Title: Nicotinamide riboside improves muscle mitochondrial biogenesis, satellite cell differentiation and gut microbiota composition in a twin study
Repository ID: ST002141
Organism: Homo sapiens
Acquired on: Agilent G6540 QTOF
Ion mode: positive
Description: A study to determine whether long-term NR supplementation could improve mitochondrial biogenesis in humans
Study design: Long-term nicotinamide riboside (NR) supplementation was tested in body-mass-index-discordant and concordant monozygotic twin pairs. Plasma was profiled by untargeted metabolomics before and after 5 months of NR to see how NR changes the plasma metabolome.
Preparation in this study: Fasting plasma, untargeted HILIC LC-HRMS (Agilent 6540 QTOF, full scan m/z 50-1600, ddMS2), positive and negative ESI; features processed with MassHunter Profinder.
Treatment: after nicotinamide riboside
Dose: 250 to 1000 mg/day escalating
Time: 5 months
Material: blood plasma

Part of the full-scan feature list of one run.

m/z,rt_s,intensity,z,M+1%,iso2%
199.131,305,5.0e2,-,-,-
360.926,305,4.3e2,-,-,-
213.196,305,4.0e2,-,-,-
145.097,305,3.9e2,-,-,-
180.049,306,2.3e3,-,-,-
380.337,306,1.2e3,-,-,-
216.923,306,1.2e3,-,-,-
250.179,306,1.0e3,-,-,-
556.439,306,9.5e2,-,-,-
237.172,306,8.4e2,-,-,-
239.150,306,8.4e2,-,-,-
435.321,306,5.1e2,-,-,-
497.424,306,5.0e2,-,-,-
139.050,306,4.3e2,-,-,-
104.071,306,1.1e3,-,-,-
391.284,306,9.7e2,-,-,-
141.067,306,7.0e2,-,-,-
196.023,306,5.4e2,-,-,-
59.060,306,5.2e2,-,-,-
628.495,306,5.0e2,-,-,-
218.920,306,4.6e2,-,-,-
223.116,306,3.9e2,-,-,-
140.068,307,2.1e3,-,-,-
298.025,307,1.0e3,-,-,-
222.113,307,8.6e2,-,-,-
266.174,307,5.0e2,-,-,-
208.133,307,5.0e2,-,-,-
224.095,307,4.7e2,-,-,-
55.054,307,9.1e2,-,-,-
196.125,307,5.6e2,-,-,-
131.082,307,5.4e2,-,-,-
242.157,307,4.5e2,-,-,-
228.021,308,2.2e3,-,-,-
294.939,308,1.8e3,-,-,-
200.068,308,1.3e3,-,-,-
103.039,308,1.1e3,-,-,-
491.012,308,7.0e2,-,-,-
157.133,308,4.3e2,-,-,-
296.009,309,2.6e3,-,-,-
430.160,309,1.9e3,1,33,-
154.026,309,1.5e3,-,-,-
60.081,309,9.6e2,-,-,-
217.993,309,9.2e2,-,-,-
363.995,309,8.6e2,-,-,-
227.174,309,7.8e2,-,-,-
431.981,309,5.6e2,-,-,-
599.234,309,5.1e2,-,-,-
409.371,309,4.9e2,-,-,-
421.954,309,4.6e2,-,-,-
501.198,309,4.4e2,-,-,-
333.300,309,4.2e2,-,-,-
195.184,309,4.1e2,-,-,-
359.123,309,1.2e3,-,-,-
158.092,309,5.3e2,-,-,-
778.512,309,4.8e2,-,-,-
226.160,310,1.0e3,-,-,-
425.366,310,5.7e2,-,-,-
334.137,310,5.6e2,-,-,-
115.087,310,4.9e2,-,-,-
537.534,310,4.8e2,-,-,-
210.161,310,4.5e2,-,-,-
644.496,310,4.2e2,-,-,-
450.320,310,4.2e2,-,-,-
391.343,310,3.9e2,-,-,-
228.197,310,9.9e2,-,-,-
160.108,310,9.0e2,-,-,-
295.212,310,8.5e2,-,-,-
571.458,310,6.3e2,-,-,-
119.017,311,1.7e3,-,-,-
136.044,311,1.6e3,-,-,-
310.310,311,1.4e3,-,-,-
180.007,311,8.0e2,-,-,-
281.198,311,5.0e2,-,-,-
251.184,312,7.2e2,-,-,-
350.325,312,1.3e3,-,-,-
382.379,312,8.6e2,-,-,-
311.313,312,5.5e2,-,-,-
109.077,312,4.8e2,-,-,-
362.923,312,4.3e2,-,-,-
363.307,313,4.9e2,-,-,-
168.123,313,1.3e3,-,-,-
364.341,313,9.9e2,-,-,-
312.324,313,4.6e2,-,-,-
166.087,313,4.2e2,-,-,-
628.499,313,3.9e2,-,-,-
497.420,314,4.3e2,-,-,-
239.150,315,8.8e2,-,-,-
237.171,315,7.8e2,-,-,-
395.355,315,7.0e2,-,-,-
308.295,315,5.2e2,-,-,-
453.398,315,4.9e2,-,-,-
205.067,315,1.8e3,-,-,-
245.159,315,1.3e3,-,-,-
156.042,315,4.2e2,-,-,-
422.348,315,4.1e2,-,-,-
424.362,316,1.6e3,-,-,-
221.026,316,8.3e2,-,-,-
179.127,316,7.4e2,-,-,-
90.935,316,6.3e2,-,-,-
376.316,316,5.0e2,-,-,-
288.087,316,4.6e2,-,-,-
222.113,317,1.1e3,-,-,-
483.407,317,8.7e2,-,-,-
89.060,317,4.6e2,-,-,-
408.368,317,1.8e3,-,-,-
237.169,317,8.1e2,-,-,-
59.060,317,5.0e2,-,-,-
141.066,317,4.9e2,-,-,-
457.158,317,4.9e2,-,-,-
173.129,317,4.2e2,-,-,-
333.299,318,7.5e2,-,-,-
336.310,318,6.3e2,-,-,-
385.121,318,1.4e3,-,-,-
309.227,318,5.3e2,-,-,-
156.112,318,5.3e2,-,-,-
142.098,319,6.9e2,-,-,-
281.194,319,4.4e2,-,-,-
288.092,319,4.0e2,-,-,-
440.381,319,3.9e2,-,-,-
197.127,319,3.8e2,-,-,-
416.145,320,1.3e3,1,37,-
406.329,320,9.3e2,-,-,-
362.021,320,7.2e2,-,-,-
446.137,320,5.6e2,-,-,-
472.172,320,5.2e2,-,-,-
266.224,320,5.1e2,-,-,-
171.185,320,4.6e2,-,-,-
316.318,320,4.5e2,-,-,-
572.235,320,3.9e2,-,-,-
123.045,320,2.4e3,-,-,-
501.199,320,1.6e3,1,47,-
452.393,320,1.4e3,-,-,-
599.238,320,9.9e2,1,29,-
147.045,320,9.8e2,-,-,-
432.120,320,6.8e2,-,-,-
139.049,320,4.7e2,-,-,-
265.115,320,4.7e2,-,-,-
528.195,320,4.6e2,-,-,-
128.081,320,4.5e2,-,-,-
359.124,321,2.0e3,1,26,-
193.143,321,6.1e2,-,-,-
242.020,321,4.7e2,-,-,-
208.133,321,4.4e2,-,-,-
387.125,321,3.9e2,-,-,-
413.082,321,1.2e3,-,-,-
686.439,321,5.2e2,-,-,-
288.088,321,5.1e2,-,-,-
105.042,322,1.7e3,-,-,-
155.082,322,5.8e2,-,-,-
215.138,322,4.4e2,-,-,-
242.222,322,4.2e2,-,-,-
315.088,322,4.2e2,-,-,-
435.323,322,4.0e2,-,-,-
276.145,323,2.4e3,-,-,-
211.070,323,8.7e2,-,-,-
158.093,323,5.6e2,-,-,-
569.381,323,4.7e2,-,-,-
237.234,323,4.6e2,-,-,-
198.127,323,2.4e3,-,-,-
132.102,323,1.5e3,-,-,-
658.512,323,7.1e2,-,-,-
414.270,323,6.4e2,-,-,-
330.097,323,4.7e2,-,-,-
217.105,323,4.7e2,-,-,-
388.355,323,3.9e2,-,-,-
212.146,324,8.1e2,-,-,-
391.099,324,1.0e3,-,-,-
156.949,324,6.2e2,-,-,-
65.018,324,5.7e2,-,-,-
333.300,324,5.4e2,-,-,-
513.416,324,5.0e2,-,-,-
376.299,325,9.7e2,-,-,-
225.131,325,6.8e2,-,-,-
224.095,325,6.2e2,-,-,-
256.175,325,5.4e2,-,-,-
156.115,325,5.2e2,-,-,-
289.070,325,4.7e2,-,-,-
265.022,325,4.4e2,-,-,-
165.111,325,3.9e2,-,-,-
163.061,326,7.9e2,-,-,-
79.990,326,7.6e2,-,-,-
628.496,326,5.0e2,-,-,-
210.160,326,4.8e2,-,-,-
339.342,326,4.0e2,-,-,-
80.948,326,1.7e3,-,-,-
241.130,326,1.3e3,-,-,-
685.435,326,9.8e2,-,-,-
212.148,326,8.7e2,-,-,-
559.517,326,5.4e2,-,-,-
189.122,326,4.0e2,-,-,-
145.049,327,5.8e2,-,-,-
644.494,327,5.6e2,-,-,-
351.330,327,4.5e2,-,-,-
221.026,328,2.1e3,-,-,-
188.103,328,8.7e2,-,-,-
251.185,328,6.0e2,-,-,-
412.086,328,4.8e2,-,-,-
358.309,328,4.6e2,-,-,-
528.197,328,3.8e2,-,-,-
105.954,328,1.1e3,-,-,-
